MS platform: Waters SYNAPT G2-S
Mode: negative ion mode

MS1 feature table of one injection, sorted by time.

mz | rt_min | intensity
311.222 | 8.63 | 1.5e3
907.422 | 8.63 | 1.2e3
719.211 | 8.63 | 1.0e3
755.260 | 8.63 | 1.0e3
823.245 | 8.63 | 8.9e2
377.161 | 8.63 | 8.5e2
1050.730 | 8.63 | 7.1e2
207.139 | 8.63 | 5.7e2
1070.708 | 8.63 | 5.7e2
1074.736 | 8.63 | 5.7e2
323.107 | 8.63 | 4.7e2
827.189 | 8.63 | 4.7e2
810.513 | 8.63 | 3.9e2
160.935 | 8.63 | 3.7e2
542.250 | 8.65 | 1.4e3
489.296 | 8.65 | 8.8e2
741.523 | 8.65 | 7.8e2
823.250 | 8.65 | 7.0e2
872.543 | 8.65 | 6.5e2
950.566 | 8.65 | 6.2e2
476.206 | 8.65 | 5.4e2
469.108 | 8.65 | 4.1e2
932.516 | 8.65 | 4.1e2
463.303 | 8.67 | 2.9e3
333.206 | 8.67 | 2.1e3
557.272 | 8.67 | 1.3e3
921.477 | 8.67 | 1.0e3
938.530 | 8.67 | 8.7e2
405.264 | 8.67 | 6.5e2
594.277 | 8.67 | 5.1e2
552.308 | 8.67 | 4.5e2
154.948 | 8.67 | 3.7e2
339.184 | 8.68 | 2.3e3
799.385 | 8.68 | 1.0e3
921.485 | 8.68 | 6.6e2
433.214 | 8.68 | 6.4e2
855.410 | 8.68 | 4.6e2
715.508 | 8.68 | 4.2e2
541.331 | 8.68 | 4.1e2
457.256 | 8.70 | 2.1e3
387.286 | 8.70 | 1.8e3
234.064 | 8.70 | 1.1e3
943.478 | 8.70 | 7.3e2
919.547 | 8.70 | 5.5e2
928.438 | 8.70 | 4.0e2
773.372 | 8.70 | 3.8e2
183.012 | 8.72 | 1.6e3
721.374 | 8.72 | 1.1e3
900.497 | 8.72 | 1.1e3
859.527 | 8.72 | 7.8e2
891.465 | 8.72 | 7.3e2
437.069 | 8.72 | 7.0e2
1010.471 | 8.72 | 5.7e2
819.576 | 8.72 | 5.4e2
1056.720 | 8.72 | 5.1e2
966.476 | 8.72 | 5.0e2
613.330 | 8.72 | 4.7e2
600.202 | 8.72 | 4.1e2
251.129 | 8.74 | 3.2e3
365.140 | 8.74 | 2.3e3
815.379 | 8.74 | 1.7e3
309.153 | 8.74 | 1.1e3
351.218 | 8.74 | 8.8e2
904.586 | 8.74 | 8.4e2
950.524 | 8.74 | 7.9e2
1054.711 | 8.74 | 7.5e2
592.263 | 8.74 | 7.4e2
925.499 | 8.74 | 7.0e2
527.296 | 8.74 | 6.1e2
939.533 | 8.74 | 5.5e2
620.354 | 8.74 | 4.7e2
494.253 | 8.74 | 4.7e2
1034.455 | 8.74 | 4.7e2
477.280 | 8.74 | 4.5e2
627.863 | 8.74 | 4.4e2
277.145 | 8.75 | 2.8e3
233.154 | 8.75 | 1.1e3
205.160 | 8.75 | 1.0e3
167.144 | 8.75 | 6.1e2
689.281 | 8.75 | 5.5e2
835.528 | 8.75 | 5.1e2
775.510 | 8.75 | 4.6e2
840.572 | 8.75 | 4.4e2
349.203 | 8.75 | 4.1e2
636.255 | 8.75 | 3.8e2
645.302 | 8.77 | 3.3e3
503.278 | 8.77 | 1.5e3
383.210 | 8.77 | 1.5e3
335.222 | 8.77 | 1.4e3
452.277 | 8.77 | 1.2e3
966.465 | 8.77 | 9.5e2
627.313 | 8.77 | 9.0e2
429.190 | 8.77 | 6.2e2
479.283 | 8.77 | 6.2e2
399.186 | 8.77 | 5.3e2
844.528 | 8.77 | 4.6e2
994.500 | 8.77 | 4.4e2
870.544 | 8.79 | 3.3e3
856.507 | 8.79 | 3.2e3
481.257 | 8.79 | 2.7e3
